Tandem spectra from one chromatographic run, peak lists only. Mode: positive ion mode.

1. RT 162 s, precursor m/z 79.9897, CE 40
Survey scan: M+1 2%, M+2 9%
74.3570 | 100

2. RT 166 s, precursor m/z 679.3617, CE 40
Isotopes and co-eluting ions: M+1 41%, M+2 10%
59.0606 | 100

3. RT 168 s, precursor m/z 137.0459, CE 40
91.8715 | 8; 137.0459 | 100

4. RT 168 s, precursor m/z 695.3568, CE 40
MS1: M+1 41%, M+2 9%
59.0606 | 100

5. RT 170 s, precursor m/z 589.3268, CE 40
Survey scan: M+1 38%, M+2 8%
59.0606 | 100; 119.0856 | 1

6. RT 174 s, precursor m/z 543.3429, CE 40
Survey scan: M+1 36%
59.0606 | 100

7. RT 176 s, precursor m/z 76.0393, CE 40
54.3595 | 28; 62.9566 | 39; 65.9246 | 28; 76.0392 | 100

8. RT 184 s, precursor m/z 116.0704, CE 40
70.0652 | 100; 116.0706 | 29

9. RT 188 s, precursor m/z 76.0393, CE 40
61.6535 | 30; 64.9152 | 25; 76.0391 | 100

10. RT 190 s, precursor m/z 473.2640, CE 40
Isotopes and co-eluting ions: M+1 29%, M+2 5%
59.0606 | 100; 60.0576 | 5; 60.0639 | 12

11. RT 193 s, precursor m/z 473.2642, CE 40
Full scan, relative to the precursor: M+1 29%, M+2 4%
59.0606 | 100

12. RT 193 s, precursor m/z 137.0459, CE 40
58.8973 | 4; 59.0892 | 5; 134.1156 | 5; 137.0458 | 100

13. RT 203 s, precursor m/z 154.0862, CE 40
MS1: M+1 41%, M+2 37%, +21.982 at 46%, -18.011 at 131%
59.0607 | 12; 68.0904 | 10; 72.0444 | 24; 88.8936 | 12; 108.0807 | 20; 110.0169 | 15; 126.0768 | 14; 139.8484 | 14; 154.0861 | 100

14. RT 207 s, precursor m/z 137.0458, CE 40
58.0429 | 5; 67.0542 | 11; 93.0368 | 6; 106.9581 | 5; 122.0838 | 6; 137.0458 | 100

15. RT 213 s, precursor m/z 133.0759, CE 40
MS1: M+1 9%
133.0759 | 100

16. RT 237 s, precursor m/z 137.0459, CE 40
137.0459 | 100; 137.0709 | 24; 137.0801 | 8; 137.1071 | 29

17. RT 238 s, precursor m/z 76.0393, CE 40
55.4628 | 29; 57.1094 | 28; 73.2919 | 32; 76.0392 | 100

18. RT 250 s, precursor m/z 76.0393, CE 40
53.6834 | 22; 54.5573 | 22; 58.0652 | 38; 76.0392 | 100

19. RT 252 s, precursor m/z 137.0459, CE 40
109.0967 | 6; 137.0459 | 100

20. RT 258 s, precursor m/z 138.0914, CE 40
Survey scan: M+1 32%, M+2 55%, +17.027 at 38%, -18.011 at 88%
110.0716 | 2; 111.0550 | 3; 120.0805 | 1; 121.0643 | 4; 138.0913 | 100

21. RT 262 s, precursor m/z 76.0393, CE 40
50.8696 | 27; 57.8428 | 30; 58.0650 | 37; 69.7259 | 31; 76.0393 | 100

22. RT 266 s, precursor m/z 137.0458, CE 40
62.7586 | 4; 68.5861 | 4; 112.0058 | 6; 137.0459 | 100

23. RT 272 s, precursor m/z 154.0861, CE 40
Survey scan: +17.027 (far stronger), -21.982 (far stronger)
59.0605 | 93; 60.0571 | 25; 60.0638 | 48; 70.0651 | 40; 108.0805 | 83; 121.9758 | 33; 126.0913 | 40; 127.0505 | 71; 136.0757 | 100; 154.0856 | 98

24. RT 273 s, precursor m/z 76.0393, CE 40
56.8414 | 26; 58.0653 | 44; 62.7100 | 24; 76.0392 | 100

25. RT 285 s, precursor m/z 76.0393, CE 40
58.0654 | 29; 76.0392 | 100

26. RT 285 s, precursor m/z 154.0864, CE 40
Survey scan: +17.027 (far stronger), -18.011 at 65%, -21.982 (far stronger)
59.0605 | 55; 60.0639 | 48; 108.0809 | 37; 127.0495 | 28; 136.0754 | 61; 154.0862 | 100

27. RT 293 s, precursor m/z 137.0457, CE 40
137.0459 | 100; 137.0644 | 19; 137.0726 | 11; 137.1075 | 62

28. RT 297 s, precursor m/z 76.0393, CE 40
58.0654 | 93; 59.0308 | 34; 61.7686 | 40; 76.0391 | 100

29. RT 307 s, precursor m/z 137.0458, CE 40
74.0630 | 5; 95.0601 | 7; 137.0459 | 100

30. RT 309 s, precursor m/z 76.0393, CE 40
50.1280 | 26; 58.0650 | 31; 71.6108 | 32; 76.0390 | 100

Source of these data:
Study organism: Homo sapiens
Mass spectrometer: Thermo Q Exactive Plus Orbitrap
Study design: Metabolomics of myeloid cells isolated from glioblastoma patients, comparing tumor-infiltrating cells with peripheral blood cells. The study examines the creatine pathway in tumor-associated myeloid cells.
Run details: material: Brain; chromatography: HILIC; Water''s Xbridge amide (100 x 3mm, 3.5 um)
Study: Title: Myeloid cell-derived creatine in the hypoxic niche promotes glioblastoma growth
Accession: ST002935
